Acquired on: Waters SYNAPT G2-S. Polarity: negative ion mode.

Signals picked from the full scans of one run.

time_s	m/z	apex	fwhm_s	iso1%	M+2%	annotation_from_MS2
66	167.035	2.1e3	17	-	-
71	227.997	1.7e5	20	8	4	C8H6NO5S-
71	222.992	6.3e4	17	7	-
71	189.040	1.3e4	13	-	-
71	285.061	9.8e3	17	-	-
71	302.052	8.6e3	17	14	-
71	148.040	8.3e3	20	-	-
71	240.051	8.1e3	17	-	-
71	342.044	5.8e3	17	-	-
71	220.976	3.8e3	17	-	-
71	320.062	3.8e3	17	-	-
71	347.947	3.1e3	17	-	-
71	342.942	2.4e3	12	-	-
71	440.012	2.4e3	17	-	-
75	260.023	9.3e4	17	9	-	C9H10NO6S-
75	282.005	2.2e4	17	10	-
75	214.018	8.6e3	17	-	-
75	263.023	8.5e3	17	-	-
75	225.063	7.4e3	17	-	-
75	147.030	7.4e3	12	-	-
75	176.981	4.5e3	17	-	-
75	117.019	3.4e3	17	-	-
75	180.067	3.0e3	17	-	-
75	418.109	2.2e3	12	-	-
79	192.981	4.5e4	17	-	-	C5H5O6S-
79	365.135	1.0e4	21	20	-
79	194.977	2.1e3	12	-	-
83	188.986	8.2e4	17	6	4	C6H5O5S-
83	191.002	4.5e3	12	-	-
83	109.030	4.2e3	17	-	-
83	205.035	4.1e3	17	-	-
83	147.066	3.3e3	20	-	-
88	188.002	3.3e4	12	-	-	C6H6NO4S-
88	232.029	1.1e4	15	-	-	C8H10NO5S-
88	324.072	1.1e4	15	-	-
88	146.025	6.7e3	15	-	-
88	301.056	3.5e3	28	-	-
88	168.030	3.3e3	20	-	-
88	234.002	3.2e3	20	-	-
88	243.992	3.2e3	15	-	-
88	259.083	3.0e3	20	-	-
88	161.045	2.8e3	20	-	-
88	280.028	2.4e3	15	-	-
88	328.046	2.3e3	15	-	-
88	108.045	2.2e3	20	-	-
91	182.046	2.6e4	25	-	-
91	204.981	1.9e4	17	6	5
91	180.053	1.9e4	12	-	-
91	138.056	1.6e4	17	-	-
91	232.976	3.9e3	20	-	-
91	142.051	3.2e3	17	-	-
91	365.049	2.3e3	20	-	-
91	202.018	2.1e3	24	-	-
95	319.067	4.1e4	15	11	-
95	197.045	2.6e4	12	-	-	C9H9O5-
95	215.103	1.0e4	15	-	-
95	137.025	9.8e3	8	-	-
95	163.061	4.5e3	12	-	-
95	341.049	4.4e3	15	-	-
95	125.024	3.1e3	28	-	-
100	181.037	2.8e5	13	-	-
100	138.031	1.4e4	17	-	-
100	383.119	7.4e3	12	-	-
100	205.036	5.1e3	17	-	-
100	219.078	4.7e3	20	-	-
100	194.049	4.0e3	12	-	-
100	300.988	3.3e3	12	-	-
103	391.025	3.0e3	13	-	-
103	289.057	2.1e3	32	-	-
108	274.003	7.8e5	13	-	-	4-Hydroxyhippuric acid sulfate, C9H9NO7S [M-H]-
108	165.042	1.5e5	12	-	-
108	295.985	5.5e4	13	-	-	C9H7NNaO7S-
108	144.067	1.1e4	24	-	-
108	270.110	3.7e3	17	-	-
111	357.082	2.0e4	12	-	-
111	220.976	1.5e4	24	-	-
111	301.056	1.4e4	17	-	-
111	241.977	1.1e4	13	-	-
111	230.013	1.0e4	17	-	-
111	145.062	9.0e3	21	-	-
111	161.045	8.9e3	17	-	-
111	162.022	6.0e3	29	-	-
111	173.082	4.9e3	17	-	-
111	191.056	4.9e3	20	-	-
111	229.119	3.4e3	29	-	-
111	345.082	3.1e3	24	-	-
111	365.050	3.0e3	17	-	-
111	276.055	3.0e3	22	-	-
111	377.107	2.6e3	17	-	-
111	445.100	2.6e3	13	-	-
111	260.023	2.2e3	29	-	-
116	227.997	7.3e5	21	7	3	C8H6NO5S-
116	218.997	1.3e5	24	7	-	C7H7O6S-
116	206.997	1.2e5	16	-	-
116	303.072	9.8e4	16	-	-
116	148.040	6.6e4	16	10	-
116	180.029	4.6e4	16	-	-
116	137.024	3.3e4	16	-	-
116	249.007	2.3e4	21	-	-
116	232.976	1.5e4	16	-	-
116	139.040	7.3e3	21	-	-
116	153.019	6.1e3	16	-	-
116	377.145	5.7e3	21	-	-
116	124.016	4.4e3	29	-	-
116	277.003	4.4e3	42	-	-
116	329.086	3.4e3	25	-	-
116	124.040	3.4e3	16	-	-
116	147.031	3.3e3	24	-	-
116	258.007	3.2e3	12	-	-
116	291.017	3.0e3	21	-	-
116	333.080	2.7e3	12	-	-
116	387.092	2.4e3	16	-	-
120	324.072	4.4e5	16	-	-	C14H14NO8-
120	246.991	2.1e5	17	-	-	C8H7O7S-
120	233.012	4.0e4	24	-	-	C8H9O6S-
120	167.035	2.0e4	24	-	-
120	343.067	1.8e4	21	-	-
120	370.078	1.7e4	34	-	-
120	193.035	1.5e4	21	-	-
120	230.997	1.4e4	38	-	-
120	175.025	1.4e4	21	-	-
120	543.135	1.2e4	17	27	-
120	363.165	1.1e4	12	-	-
120	123.045	1.0e4	12	-	-
120	113.024	1.0e4	21	-	-
120	340.069	8.0e3	21	-	-
120	286.039	7.5e3	29	-	-
120	160.040	7.2e3	17	-	-
120	529.119	7.0e3	12	-	-
120	335.043	6.1e3	29	-	-
120	270.007	5.1e3	21	-	-
120	415.124	3.7e3	12	-	-
120	327.072	3.4e3	26	-	-
120	353.087	3.0e3	12	-	-
120	245.114	2.9e3	21	-	-
120	417.175	2.5e3	12	-	-
120	401.109	2.1e3	29	-	-
120	277.038	2.0e3	21	-	-
124	194.046	1.0e6	12	-	-	C9H8NO4-
124	204.981	5.7e5	12	-	-
124	150.056	3.1e5	21	-	-
124	330.028	2.5e5	12	-	-	C12H12NO8S-
124	261.007	1.2e5	17	9	3
124	375.129	6.7e4	12	-	-
124	125.024	6.3e4	21	-	-
124	361.150	3.6e4	16	16	-
124	181.050	1.3e4	16	-	-
124	111.009	1.0e4	29	-	-
124	305.033	8.5e3	21	-	-
124	267.097	8.5e3	21	-	-
124	413.107	7.8e3	34	-	-
124	403.160	7.3e3	12	-	-
124	399.092	6.7e3	21	-	-
124	292.085	6.3e3	21	-	-
124	123.009	5.9e3	34	-	-
124	217.017	5.8e3	12	-	-
124	341.085	5.3e3	21	-	-
124	395.029	4.0e3	17	-	-
124	157.050	2.9e3	21	-	-
124	417.139	2.2e3	46	-	-
124	345.119	1.9e3	38	-	-
129	188.986	3.2e5	26	-	-
129	109.029	5.1e4	21	-	-
129	300.018	3.7e4	17	-	-
129	230.013	1.7e4	26	-	-
129	317.033	1.6e4	17	-	-
129	121.029	1.4e4	29	-	-
129	211.061	3.4e3	17	-	-
129	304.086	2.7e3	26	-	-
132	172.992	6.0e6	17	-	-	C6H6O4S [M-H]-
132	273.007	5.9e4	17	-	-	C10H9O7S-
132	258.992	5.3e4	17	9	-	C9H7O7S-
132	193.051	1.6e4	21	-	-
132	179.035	1.5e4	17	-	-
132	151.040	9.3e3	25	-	-
132	135.045	9.1e3	22	-	-
132	134.037	3.2e3	17	-	-
137	245.012	8.3e5	17	-	-
137	203.002	7.6e5	17	-	-	C7H7O5S-
137	371.098	5.9e4	22	14	-
137	123.045	3.7e4	17	-	-
137	218.997	3.5e4	13	-	-
137	165.056	2.4e4	22	-	-
137	108.022	7.0e3	12	-	-
137	303.018	4.2e3	26	-	-
137	175.061	3.3e3	24	-	-
137	252.088	3.2e3	38	-	-
137	399.129	3.1e3	29	-	-
137	385.113	2.5e3	33	-	-
137	379.160	2.4e3	46	-	-
137	409.153	2.4e3	29	-	-
141	212.004	6.8e6	12	-	-
141	275.023	7.6e4	21	-	-	C10H11O7S-
141	215.002	4.4e4	17	-	-
141	242.997	1.9e4	21	12	-
141	163.040	3.7e3	21	-	-
141	161.024	3.5e3	25	-	-
145	263.104	5.6e5	16	-	-	Phenylacetylglutamine, C13H16N2O4 [M-H]-
145	233.013	7.9e4	16	-	-
145	401.182	4.4e4	12	21	-
